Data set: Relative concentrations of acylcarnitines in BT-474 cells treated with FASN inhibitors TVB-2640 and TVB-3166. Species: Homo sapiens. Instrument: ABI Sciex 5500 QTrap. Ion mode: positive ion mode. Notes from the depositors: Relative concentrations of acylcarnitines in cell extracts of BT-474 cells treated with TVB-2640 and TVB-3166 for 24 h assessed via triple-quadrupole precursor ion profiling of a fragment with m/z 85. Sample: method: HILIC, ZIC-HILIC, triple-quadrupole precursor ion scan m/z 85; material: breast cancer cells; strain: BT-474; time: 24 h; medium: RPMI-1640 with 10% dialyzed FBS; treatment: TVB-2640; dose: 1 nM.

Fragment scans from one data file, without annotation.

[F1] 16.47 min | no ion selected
peak_mz int
200.60 100.0
204.00 100.0
211.10 100.0
228.40 100.0
256.30 100.0
260.90 100.0
283.20 100.0
351.10 100.0
416.70 100.0
185.00 50.0
189.40 50.0
202.90 50.0
207.90 50.0
208.25 50.0
227.00 50.0
238.80 50.0
239.10 50.0
255.00 50.0
278.30 50.0
288.20 50.0
289.10 50.0
301.50 50.0

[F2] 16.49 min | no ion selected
peak_mz int
227.17 100.0
186.76 75.0
314.00 75.0
203.90 50.0
207.87 50.0
229.15 50.0
230.80 50.0
255.20 50.0
258.10 50.0
294.00 50.0
336.20 50.0
352.50 50.0
360.10 50.0
399.10 50.0
185.50 25.0
194.80 25.0
208.15 25.0
208.40 25.0
210.30 25.0
211.00 25.0
229.90 25.0
259.60 25.0

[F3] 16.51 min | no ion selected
peak_mz int
188.20 100.0
213.20 100.0
209.30 75.0
225.10 75.0
255.30 75.0
419.40 75.0
205.25 50.0
219.30 50.0
263.00 50.0
280.40 50.0
360.20 50.0
413.70 50.0
186.50 25.0
190.10 25.0
202.20 25.0
210.70 25.0
220.40 25.0
233.50 25.0
234.80 25.0
241.00 25.0
243.00 25.0
251.90 25.0

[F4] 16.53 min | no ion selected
peak_mz int
227.30 100.0
203.10 66.7
208.40 66.7
222.03 66.7
228.00 66.7
259.00 66.7
283.10 66.7
300.40 66.7
315.20 66.7
359.30 66.7
419.20 66.7
186.20 33.3
189.90 33.3
200.40 33.3
200.70 33.3
204.10 33.3
208.70 33.3
213.70 33.3
228.30 33.3
229.20 33.3
229.50 33.3
230.35 33.3

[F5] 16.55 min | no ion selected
peak_mz int
240.90 100.0
253.10 75.0
267.10 75.0
186.27 50.0
200.40 50.0
208.50 50.0
209.33 50.0
212.90 50.0
228.50 50.0
255.30 50.0
256.30 50.0
259.00 50.0
269.20 50.0
272.37 50.0
280.10 50.0
285.50 50.0
290.00 50.0
377.10 50.0
419.00 50.0
186.50 25.0
189.90 25.0
190.20 25.0

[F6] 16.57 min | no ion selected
peak_mz int
208.10 100.0
187.00 75.0
209.30 75.0
247.40 75.0
357.30 75.0
188.00 50.0
188.80 50.0
190.60 50.0
202.70 50.0
213.13 50.0
214.13 50.0
228.40 50.0
270.20 50.0
278.10 50.0
361.30 50.0
405.50 50.0
422.50 50.0
190.40 25.0
203.20 25.0
203.50 25.0
208.40 25.0
209.60 25.0

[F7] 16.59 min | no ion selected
peak_mz int
208.26 100.0
189.30 75.0
204.00 75.0
263.40 75.0
185.77 50.0
201.87 50.0
202.10 50.0
210.80 50.0
213.50 50.0
340.10 50.0
421.80 50.0
190.10 25.0
200.50 25.0
206.50 25.0
208.00 25.0
209.20 25.0
235.50 25.0
240.90 25.0
249.30 25.0
253.10 25.0
268.70 25.0
273.50 25.0

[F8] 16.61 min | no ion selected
peak_mz int
341.30 100.0
186.30 66.7
202.40 66.7
207.80 66.7
208.10 66.7
208.27 66.7
208.50 66.7
214.20 66.7
217.40 66.7
228.40 66.7
239.30 66.7
257.80 66.7
276.20 66.7
280.50 66.7
325.40 66.7
332.50 66.7
335.10 66.7
349.40 66.7
351.10 66.7
386.60 66.7
185.90 33.3
194.90 33.3

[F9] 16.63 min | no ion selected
peak_mz int
256.80 100.0
186.36 75.0
188.30 75.0
195.10 75.0
207.90 75.0
213.30 75.0
229.40 75.0
308.10 75.0
195.40 50.0
203.30 50.0
263.10 50.0
269.50 50.0
338.20 50.0
363.30 50.0
193.80 25.0
208.35 25.0
208.60 25.0
211.30 25.0
216.60 25.0
218.90 25.0
225.40 25.0
226.90 25.0

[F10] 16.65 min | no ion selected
peak_mz int
207.90 100.0
213.90 15.0
305.80 15.0
207.40 10.0
211.20 10.0
211.60 10.0
228.10 10.0
236.30 10.0
243.20 10.0
292.40 10.0
295.70 10.0
317.80 10.0
322.20 10.0
343.60 10.0
346.10 10.0
415.90 10.0
418.80 10.0
186.40 5.0
189.20 5.0
197.10 5.0
199.20 5.0
213.00 5.0

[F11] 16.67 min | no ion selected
peak_mz int
208.00 100.0
210.90 71.4
200.03 57.1
229.50 57.1
225.40 42.8
251.30 42.8
356.70 42.8
186.50 28.6
205.30 28.6
207.80 28.6
226.00 28.6
260.17 28.6
272.30 28.6
280.20 28.6
301.00 28.6
304.70 28.6
316.10 28.6
340.90 28.6
360.90 28.6
419.00 28.6
426.30 28.6
185.00 14.3

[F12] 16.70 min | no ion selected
peak_mz int
202.31 100.0
369.90 80.0
200.90 60.0
208.00 60.0
316.20 60.0
356.10 60.0
187.20 40.0
193.80 40.0
202.80 40.0
208.33 40.0
213.60 40.0
218.80 40.0
219.53 40.0
225.40 40.0
226.80 40.0
277.10 40.0
278.30 40.0
280.70 40.0
290.00 40.0
293.00 40.0
300.60 40.0
327.30 40.0
